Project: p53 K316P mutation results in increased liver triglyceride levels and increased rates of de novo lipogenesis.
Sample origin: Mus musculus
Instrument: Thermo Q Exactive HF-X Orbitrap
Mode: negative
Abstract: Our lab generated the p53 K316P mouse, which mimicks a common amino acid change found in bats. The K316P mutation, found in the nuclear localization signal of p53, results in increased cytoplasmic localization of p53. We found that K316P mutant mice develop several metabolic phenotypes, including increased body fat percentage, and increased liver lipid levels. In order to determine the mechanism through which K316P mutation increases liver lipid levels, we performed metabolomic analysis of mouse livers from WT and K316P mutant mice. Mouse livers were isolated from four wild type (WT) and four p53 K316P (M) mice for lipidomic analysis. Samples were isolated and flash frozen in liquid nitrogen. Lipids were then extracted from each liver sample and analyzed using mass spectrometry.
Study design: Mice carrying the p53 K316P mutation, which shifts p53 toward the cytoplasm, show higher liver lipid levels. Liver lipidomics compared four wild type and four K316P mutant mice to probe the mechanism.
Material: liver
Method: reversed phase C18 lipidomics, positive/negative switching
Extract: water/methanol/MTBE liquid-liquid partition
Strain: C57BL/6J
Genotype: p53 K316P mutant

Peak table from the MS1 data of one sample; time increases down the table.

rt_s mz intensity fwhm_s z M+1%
681 868.647 4.1e5 9 1 81
681 829.532 3.2e5 8 - -
681 1539.120 2.3e5 7 - -
681 1454.875 1.7e5 8 - -
681 647.466 1.6e5 22 - -
683 688.590 4.7e5 11 - -
683 698.549 4.2e5 5 - -
683 854.544 1.6e5 8 - -
683 898.581 1.3e5 22 - -
684 842.631 7.8e5 7 - -
684 952.628 3.6e5 5 - -
684 736.567 3.3e5 8 - -
684 855.549 2.6e5 8 - -
684 843.065 1.5e5 11 - -
684 363.007 1.2e5 7 - -
684 437.023 1.2e5 9 - -
684 348.990 9.9e4 14 - -
685 870.565 8.8e5 5 1 61
685 850.634 3.6e5 5 - -
685 1574.148 2.8e5 8 - -
685 697.482 2.2e5 20 - -
685 473.004 1.6e5 20 - -
685 268.985 1.5e5 12 - -
685 322.994 1.4e5 23 - -
685 341.004 1.3e5 8 - -
685 440.999 1.3e5 26 - -
685 292.984 1.2e5 9 - -
685 467.014 1.1e5 18 - -
687 896.639 3.6e5 5 - -
687 906.546 3.6e5 8 - -
687 740.524 2.5e5 24 - -
687 828.527 2.0e5 9 - -
687 709.562 1.5e5 14 - -
687 332.998 1.4e5 23 - -
687 487.001 1.2e5 18 - -
687 360.991 1.1e5 11 - -
687 343.019 1.0e5 13 - -
687 457.011 9.7e4 7 - -
688 626.549 1.0e6 7 - -
688 786.603 9.0e5 8 1 51
